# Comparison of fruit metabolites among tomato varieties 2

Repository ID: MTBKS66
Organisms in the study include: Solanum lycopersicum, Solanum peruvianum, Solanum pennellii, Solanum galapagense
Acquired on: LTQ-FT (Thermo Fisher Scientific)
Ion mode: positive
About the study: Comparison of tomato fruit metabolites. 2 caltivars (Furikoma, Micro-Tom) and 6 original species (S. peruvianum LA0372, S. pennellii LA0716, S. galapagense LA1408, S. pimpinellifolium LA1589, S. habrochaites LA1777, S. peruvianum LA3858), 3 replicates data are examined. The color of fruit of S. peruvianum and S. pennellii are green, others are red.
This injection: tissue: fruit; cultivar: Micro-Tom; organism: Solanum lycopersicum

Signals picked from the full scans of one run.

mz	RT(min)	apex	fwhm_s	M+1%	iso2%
558.588	1.39	7.8e3	11	-	-
1219.586	1.42	4.8e3	11	-	-
1139.661	1.44	1.3e4	17	-	-
1125.698	1.44	8.5e3	34	-	-
830.397	1.49	9.9e3	19	-	-
379.040	1.49	8.9e3	61	-	-
307.992	1.49	7.2e3	19	-	-
267.948	1.49	7.1e3	28	-	-
810.379	1.52	5.2e4	39	76	-
819.920	1.52	1.2e4	11	-	-
1123.642	1.52	5.4e3	22	-	-
1217.509	1.52	5.1e3	8	-	-
811.887	1.60	7.2e3	19	-	-
154.996	1.60	3.5e3	9	-	-
553.266	1.62	4.2e4	16	86	-
609.301	1.62	4.0e4	362	-	-
540.615	1.62	3.1e4	9	-	-
1118.742	1.62	1.5e4	32	-	-
269.811	1.62	8.4e3	51	-	-
553.253	1.62	7.5e3	22	-	-
610.274	1.65	7.3e4	47	16	-
236.184	1.65	4.5e4	47	-	-
570.327	1.65	3.6e4	19	-	-
235.183	1.65	2.5e4	10	-	-
311.992	1.65	2.4e4	30	-	-
269.949	1.65	2.3e4	58	-	-
609.241	1.65	2.1e4	8	-	-
415.450	1.65	1.9e4	16	-	-
539.618	1.65	1.6e4	43	-	-
541.284	1.65	1.4e4	6	-	-
359.749	1.65	1.2e4	8	-	-
835.418	1.65	1.2e4	9	-	-
377.042	1.65	1.2e4	21	-	-
309.001	1.65	1.1e4	19	-	-
1101.662	1.65	1.0e4	14	-	-
378.031	1.65	9.8e3	25	-	-
818.398	1.65	7.6e3	14	-	-
309.988	1.65	7.0e3	8	-	-
1218.562	1.68	2.2e4	17	-	-
1118.729	1.68	1.8e4	41	-	-
1103.708	1.68	1.6e4	32	-	-
307.992	1.68	6.7e3	13	-	-
810.847	1.68	6.0e3	50	-	-
570.315	1.73	6.4e3	14	-	-
376.035	1.76	9.5e3	39	-	-
1119.742	1.81	1.0e4	25	-	-
1103.722	1.81	9.9e3	17	-	-
830.400	1.81	8.6e3	70	-	-
266.958	1.81	5.8e3	10	-	-
810.435	1.89	4.8e4	22	36	-
810.882	1.89	4.1e4	10	-	-
810.344	1.89	1.5e4	8	-	-
1217.509	1.89	1.2e4	16	-	-
1140.665	1.94	1.0e4	35	-	-
359.749	1.94	8.2e3	41	-	-
310.997	1.94	4.2e3	14	-	-
1115.026	1.94	2.9e3	11	-	-
1115.574	1.99	6.2e3	9	-	-
313.993	2.05	9.5e3	22	-	-
625.279	2.05	7.5e3	13	-	-
415.193	2.07	4.3e3	6	-	-
265.956	2.10	4.0e4	8	-	-
267.953	2.10	3.7e4	8	-	-
553.602	2.10	2.1e4	33	-	-
540.955	2.10	5.8e3	14	-	-
810.471	2.10	5.0e3	30	79	-
1361.273	2.13	9.5e3	27	-	-
378.031	2.13	9.1e3	22	-	-
379.041	2.13	6.9e3	20	-	-
1218.582	2.15	1.3e4	59	-	-
265.951	2.18	6.4e3	68	-	-
541.284	2.20	5.9e3	14	-	-
309.988	2.20	4.6e3	46	-	-
811.906	2.26	1.1e4	60	-	-
818.395	2.28	5.6e3	16	-	-
570.317	2.28	5.6e3	21	-	-
811.454	2.28	5.4e3	21	-	-
235.152	2.28	4.3e3	13	-	-
267.951	2.31	6.0e4	45	9	-
810.883	2.31	4.0e4	8	-	-
380.033	2.31	1.7e4	13	-	-
1114.555	2.31	1.3e4	10	-	-
1139.660	2.31	1.2e4	70	-	-
558.922	2.31	7.7e3	18	-	-
1123.642	2.31	5.5e3	59	103	-
310.006	2.31	4.7e3	29	-	-
1361.765	2.34	9.9e3	13	-	-
1361.805	2.39	4.9e3	16	-	-
610.316	2.39	4.2e3	18	-	-
821.910	2.42	7.3e3	8	-	-
608.269	2.42	5.7e3	10	-	-
811.891	2.44	5.8e3	24	-	-
376.040	2.47	6.0e4	13	-	-
539.621	2.47	8.4e3	22	-	-
307.991	2.47	4.4e3	40	-	-
376.034	2.50	8.6e3	33	-	-
1361.292	2.50	7.2e3	10	-	-
835.420	2.50	6.3e3	16	-	-
235.175	2.50	2.9e3	10	-	-
235.183	2.55	2.2e4	13	-	-
611.277	2.55	9.9e3	42	-	-
1217.508	2.55	6.5e3	40	-	-
610.245	2.55	4.4e3	26	-	-
308.004	2.63	3.1e4	64	-	-
1115.577	2.63	7.2e3	26	-	-
265.954	2.66	5.2e4	14	-	-
553.268	2.66	2.6e4	24	-	-
1080.558	2.68	8.3e3	46	-	-
1125.695	2.71	8.6e3	61	-	-
267.951	2.74	4.5e4	8	-	-
811.474	2.74	3.7e3	10	-	-
235.182	2.76	1.8e4	5	-	-
612.292	2.76	9.7e3	38	-	-
359.751	2.76	7.6e3	10	-	-
376.035	2.76	6.7e3	11	-	-
812.926	2.82	8.6e3	18	-	-
553.253	2.82	6.8e3	32	107	-
1102.705	2.85	3.9e4	27	-	-
1217.561	2.85	2.8e4	11	-	-
1102.665	2.85	6.4e3	26	-	-
311.002	2.87	5.5e4	11	-	-
265.954	2.87	5.4e4	40	-	-
810.379	2.87	4.9e4	11	-	-
810.937	2.87	2.6e4	13	50	-
1361.267	2.87	1.3e4	18	-	-
1219.572	2.87	9.4e3	11	-	-
311.998	2.87	9.0e3	18	-	-
810.846	2.87	7.9e3	18	-	-
579.272	2.87	7.0e3	26	-	-
154.997	2.87	3.4e3	11	-	-
309.005	2.90	6.5e4	51	-	-
267.952	2.90	6.1e4	8	-	-
553.264	2.90	3.9e4	19	-	-
415.450	2.90	1.8e4	10	-	-
415.199	2.90	1.5e4	18	-	-
625.281	2.90	7.9e3	37	-	-
558.588	2.93	1.4e4	14	81	-
359.752	2.93	8.9e3	11	-	-
835.417	2.93	8.9e3	22	-	-
235.175	2.93	3.2e3	19	-	-
821.412	2.98	7.6e3	35	-	-
818.396	2.98	6.5e3	39	-	-
306.981	3.06	4.6e3	16	-	-
267.951	3.11	5.3e4	56	12	-
1102.714	3.11	3.7e4	74	-	-
308.004	3.11	3.4e4	42	-	-
553.932	3.11	1.2e4	51	-	-
377.043	3.11	7.0e3	10	-	-
553.588	3.11	5.8e3	26	-	-
265.956	3.11	5.8e3	18	-	-
309.987	3.11	5.2e3	50	-	-
1115.013	3.11	3.4e3	13	-	-
379.039	3.14	6.2e3	16	-	-
1114.564	3.19	1.4e4	53	-	-
1360.776	3.19	8.4e3	16	103	-
810.972	3.19	4.0e3	13	-	-
380.027	3.19	3.8e3	10	-	-
810.438	3.25	2.9e4	8	-	-
379.040	3.25	8.0e3	14	-	-
608.271	3.25	5.0e3	35	-	-
307.991	3.25	4.9e3	85	-	-
810.469	3.27	3.8e3	11	-	-
265.954	3.30	5.2e4	48	-	-
610.245	3.30	4.7e3	31	-	-
570.317	3.30	4.0e3	18	-	-
819.920	3.38	8.0e3	26	-	-
814.993	3.38	5.6e3	8	-	-
313.993	3.41	1.2e4	59	-	-
553.933	3.41	1.1e4	35	-	-
311.002	3.46	5.5e4	34	-	-
540.949	3.46	1.8e4	29	-	-
359.749	3.46	9.1e3	74	-	-
309.001	3.46	7.7e3	64	-	-
269.810	3.46	7.2e3	15	-	-
641.274	3.46	6.5e3	16	-	-
267.951	3.49	5.5e4	21	-	-
269.948	3.49	1.6e4	63	-	-
611.278	3.49	1.0e4	71	-	-
821.914	3.49	7.9e3	23	-	-
610.315	3.49	4.7e3	82	-	-
236.182	3.49	4.3e3	53	-	-
376.034	3.51	8.7e3	38	-	-
1218.516	3.54	4.0e3	21	-	-
810.381	3.59	4.8e4	13	-	-
1118.738	3.59	1.7e4	113	60	-
810.847	3.59	7.3e3	14	-	-
1123.645	3.59	6.4e3	19	-	-
818.898	3.59	6.1e3	18	-	-
309.989	3.62	3.5e3	22	-	-
811.890	3.65	5.4e3	21	-	-
309.005	3.67	5.6e4	31	10	-
539.621	3.67	8.5e3	66	-	-
553.604	3.70	2.0e4	11	-	-
810.470	3.70	7.0e3	27	-	-
1361.252	3.70	5.7e3	13	-	-
267.952	3.75	4.6e4	14	-	-
269.810	3.75	6.9e3	14	-	-
811.455	3.75	4.3e3	22	-	-
236.184	3.78	3.5e4	50	-	-
308.004	3.78	3.2e4	23	-	-
